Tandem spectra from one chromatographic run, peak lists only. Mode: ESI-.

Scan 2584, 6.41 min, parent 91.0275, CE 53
[79.126,100];
[84.463,80]

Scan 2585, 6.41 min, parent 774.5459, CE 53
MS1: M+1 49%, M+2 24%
[78.959,100];
[87.075,5];
[234.932,6];
[265.881,5];
[774.549,24]

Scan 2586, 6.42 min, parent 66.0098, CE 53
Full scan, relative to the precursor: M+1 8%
[53.970,2];
[58.511,2];
[66.010,100]

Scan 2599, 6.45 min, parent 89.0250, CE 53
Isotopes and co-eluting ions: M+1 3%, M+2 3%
[53.475,2];
[60.116,2];
[62.488,3];
[66.479,2];
[71.014,3];
[72.716,2];
[77.475,3];
[89.025,100]

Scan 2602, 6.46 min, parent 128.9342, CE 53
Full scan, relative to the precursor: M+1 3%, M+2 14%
[55.901,10];
[84.944,100];
[91.989,39];
[99.995,14]

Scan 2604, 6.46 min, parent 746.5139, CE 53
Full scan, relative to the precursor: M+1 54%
[59.014,4];
[78.959,100];
[82.950,4];
[91.993,19];
[746.517,33]

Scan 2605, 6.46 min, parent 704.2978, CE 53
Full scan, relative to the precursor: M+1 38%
[79.958,100];
[80.105,7];
[80.966,14];
[91.989,38];
[103.932,9];
[129.918,7];
[187.100,7];
[226.019,8];
[272.317,9];
[277.893,9];
[441.983,9];
[510.172,10];
[514.294,9];
[515.288,55]

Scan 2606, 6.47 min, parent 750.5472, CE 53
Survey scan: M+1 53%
[78.959,100];
[91.991,40];
[169.117,5];
[277.273,5];
[337.738,5];
[721.159,7];
[750.547,30]

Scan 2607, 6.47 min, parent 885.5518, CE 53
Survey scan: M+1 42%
[78.959,100];
[91.988,8];
[91.995,4];
[96.971,7];
[152.997,2];
[241.012,2];
[283.265,7];
[885.557,20]

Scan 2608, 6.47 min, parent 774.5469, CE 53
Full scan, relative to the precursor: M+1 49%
[69.714,10];
[78.959,100];
[91.988,45];
[91.995,27];
[119.741,11];
[128.803,12];
[130.360,10];
[252.659,13];
[421.587,12]

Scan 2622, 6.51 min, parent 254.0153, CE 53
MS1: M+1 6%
[61.988,100];
[72.080,4];
[128.922,4];
[128.960,5];
[133.847,5];
[175.865,4];
[192.132,4]

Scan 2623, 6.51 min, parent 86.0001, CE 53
[51.505,10];
[58.631,8];
[66.755,9];
[86.000,100]

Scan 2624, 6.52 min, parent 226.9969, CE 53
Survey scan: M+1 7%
[71.014,27];
[91.988,100];
[91.994,92];
[95.124,28];
[97.980,31];
[105.995,31];
[109.053,30]

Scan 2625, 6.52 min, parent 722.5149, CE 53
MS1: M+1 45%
[59.014,5];
[62.964,6];
[68.058,4];
[78.959,100];
[91.989,29];
[91.995,10];
[487.292,6];
[722.516,34]

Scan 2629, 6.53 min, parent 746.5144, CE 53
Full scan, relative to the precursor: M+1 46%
[61.074,10];
[78.959,100];
[83.075,12];
[91.990,12];
[190.088,14];
[282.744,14];
[440.823,14];
[627.595,14];
[676.756,16]

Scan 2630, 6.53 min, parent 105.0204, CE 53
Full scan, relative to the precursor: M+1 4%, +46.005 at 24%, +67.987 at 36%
[50.931,21];
[51.935,21];
[59.014,21];
[105.021,100]

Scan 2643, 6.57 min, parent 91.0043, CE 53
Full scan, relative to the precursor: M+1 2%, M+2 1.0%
[50.025,83];
[53.014,75];
[62.365,95];
[66.441,88];
[67.953,95];
[69.388,100];
[88.271,87]

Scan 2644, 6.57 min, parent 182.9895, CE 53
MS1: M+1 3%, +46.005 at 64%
[68.996,100];
[112.987,26]

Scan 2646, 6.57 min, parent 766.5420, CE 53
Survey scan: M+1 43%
[59.014,3];
[62.964,7];
[78.959,100];
[122.002,3];
[122.106,2];
[134.899,2];
[140.013,3];
[283.265,6];
[463.744,3];
[591.542,3];
[766.542,38]

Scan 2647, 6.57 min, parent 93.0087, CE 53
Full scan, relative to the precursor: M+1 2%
[50.957,21];
[64.007,34];
[65.015,58];
[93.010,100]

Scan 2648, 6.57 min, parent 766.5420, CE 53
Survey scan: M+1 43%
[59.014,6];
[62.964,10];
[70.088,5];
[78.959,100];
[91.992,38];
[92.999,5];
[191.082,6];
[283.263,10];
[367.310,6];
[690.475,6]

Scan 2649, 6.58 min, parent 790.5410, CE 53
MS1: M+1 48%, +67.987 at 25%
[67.938,10];
[78.959,100];
[114.156,10];
[134.027,10];
[197.787,11];
[217.169,9];
[283.265,16];
[387.372,11];
[539.819,11];
[603.985,10];
[780.386,12];
[790.545,43]

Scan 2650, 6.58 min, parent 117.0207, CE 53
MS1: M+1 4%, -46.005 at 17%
[50.198,17];
[50.896,19];
[71.797,24];
[73.030,100]

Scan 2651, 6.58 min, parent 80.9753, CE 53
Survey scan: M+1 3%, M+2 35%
[50.375,77];
[54.931,83];
[65.160,86];
[67.204,100];
[71.554,100]

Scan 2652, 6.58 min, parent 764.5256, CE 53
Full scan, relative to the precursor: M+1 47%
[62.964,10];
[78.959,100];
[91.993,51];
[140.060,9];
[285.964,10];
[340.850,11];
[484.154,11];
[764.529,29]

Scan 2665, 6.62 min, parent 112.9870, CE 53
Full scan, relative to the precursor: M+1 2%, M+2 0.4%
[68.996,100];
[91.990,3];
[112.987,4]

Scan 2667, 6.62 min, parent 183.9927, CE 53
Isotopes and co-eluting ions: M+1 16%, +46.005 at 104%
[60.051,5];
[68.996,100];
[69.999,44];
[70.064,5];
[91.989,18];
[113.991,21]

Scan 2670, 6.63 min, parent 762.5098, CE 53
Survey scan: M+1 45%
[78.959,100];
[206.056,19];
[663.515,23];
[762.513,41]

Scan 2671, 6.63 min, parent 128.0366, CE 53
[91.992,100];
[119.190,18];
[128.036,19]

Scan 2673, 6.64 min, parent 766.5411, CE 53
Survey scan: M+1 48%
[78.960,100];
[113.933,25];
[331.194,32];
[501.835,28];
[512.022,31];
[587.712,31]

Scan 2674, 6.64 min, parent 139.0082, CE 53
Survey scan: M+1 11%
[80.966,100];
[91.993,14];
[97.881,14];
[108.971,14]

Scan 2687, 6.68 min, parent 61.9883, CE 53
[61.988,100]

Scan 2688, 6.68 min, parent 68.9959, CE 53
[52.471,76];
[52.898,63];
[53.515,73];
[56.269,87];
[59.859,74];
[61.611,79];
[63.166,73];
[63.774,85];
[64.375,100];
[64.705,83];
[64.734,74];
[65.017,70];
[65.103,73];
[65.155,73];
[66.399,90];
[66.736,72];
[66.944,74];
[67.424,73];
[67.469,83]

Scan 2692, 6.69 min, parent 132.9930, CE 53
[51.946,12];
[68.996,100];
[71.014,10];
[91.990,76];
[111.944,12];
[115.005,21]

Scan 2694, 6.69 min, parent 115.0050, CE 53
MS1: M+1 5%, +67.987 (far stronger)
[86.342,58];
[91.989,100];
[97.903,60];
[111.417,56]

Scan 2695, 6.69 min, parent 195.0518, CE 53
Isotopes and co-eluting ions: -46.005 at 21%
[80.966,100];
[102.917,96];
[113.916,93];
[131.046,92];
[147.968,98]

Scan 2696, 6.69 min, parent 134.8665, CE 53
[59.992,12];
[64.010,11];
[65.015,18];
[69.951,14];
[82.067,13];
[91.990,15];
[92.026,20];
[134.867,100]

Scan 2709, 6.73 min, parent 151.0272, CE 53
[52.465,72];
[53.193,61];
[69.432,67];
[82.484,63];
[94.466,74];
[97.167,75];
[98.737,96];
[119.275,100]

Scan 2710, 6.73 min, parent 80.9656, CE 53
[58.977,36];
[61.596,36];
[62.527,36];
[78.496,35];
[80.966,100]

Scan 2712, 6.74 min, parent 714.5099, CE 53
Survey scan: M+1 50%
[75.042,8];
[78.959,100];
[91.991,43];
[255.233,14];
[279.234,15];
[714.512,48]

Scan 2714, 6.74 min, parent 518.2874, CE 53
[51.960,4];
[79.958,20];
[81.954,67];
[81.962,13];
[82.962,9];
[83.958,12];
[91.993,27];
[128.941,5];
[180.898,5];
[518.289,100]

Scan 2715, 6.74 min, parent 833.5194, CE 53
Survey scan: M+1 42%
[60.006,5];
[61.906,6];
[75.949,7];
[78.959,100];
[139.865,7];
[176.955,7];
[222.849,6];
[255.232,10];
[274.284,7];
[780.301,9];
[833.521,12]

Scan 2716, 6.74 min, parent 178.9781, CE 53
[51.882,12];
[56.340,14];
[60.434,13];
[62.502,12];
[66.516,15];
[68.137,13];
[84.991,37];
[91.992,100];
[99.674,13];
[108.825,17];
[120.357,14];
[122.472,15];
[122.928,16]

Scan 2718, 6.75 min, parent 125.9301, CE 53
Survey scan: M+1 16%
[61.766,66];
[104.159,68];
[125.930,100]

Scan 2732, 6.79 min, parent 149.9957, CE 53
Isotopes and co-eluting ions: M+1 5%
[57.652,36];
[71.003,38];
[78.440,39];
[106.006,63];
[149.995,100]

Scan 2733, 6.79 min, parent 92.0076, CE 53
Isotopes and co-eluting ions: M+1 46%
[55.027,91];
[55.283,84];
[60.034,89];
[66.961,89];
[82.799,100];
[88.182,99]

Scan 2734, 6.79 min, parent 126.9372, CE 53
[53.051,18];
[82.946,100];
[91.988,51];
[91.994,46]

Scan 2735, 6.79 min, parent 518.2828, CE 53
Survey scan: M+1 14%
[66.065,2];
[79.958,20];
[81.954,72];
[81.962,9];
[82.962,10];
[83.953,7];
[83.958,10];
[90.908,3];
[98.976,2];
[108.978,5];
[126.005,3];
[159.071,3];
[334.738,3];
[518.289,100]

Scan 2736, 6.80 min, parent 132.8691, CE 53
[68.996,100];
[71.014,14];
[91.991,17];
[132.869,37]

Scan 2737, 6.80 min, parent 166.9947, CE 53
[68.996,78];
[85.880,22];
[91.987,45];
[91.994,100];
[101.864,19]

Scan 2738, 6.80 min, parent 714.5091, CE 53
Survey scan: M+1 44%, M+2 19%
[51.189,18];
[64.012,15];
[78.959,100];
[91.991,16];
[102.381,16];
[115.824,16];
[119.746,16];
[121.293,18];
[130.405,20];
[136.328,16];
[136.393,16];
[150.523,16];
[245.507,18]

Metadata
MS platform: Thermo Q Exactive Orbitrap
Run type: pooled QC
Sample: sample source: Quality Control; treatment group: Quality Control; chromatography: HILIC; Merck SeQuant ZIC-HILIC (150 x 2.1 mm, 5 µm); material: Duodenum
Study: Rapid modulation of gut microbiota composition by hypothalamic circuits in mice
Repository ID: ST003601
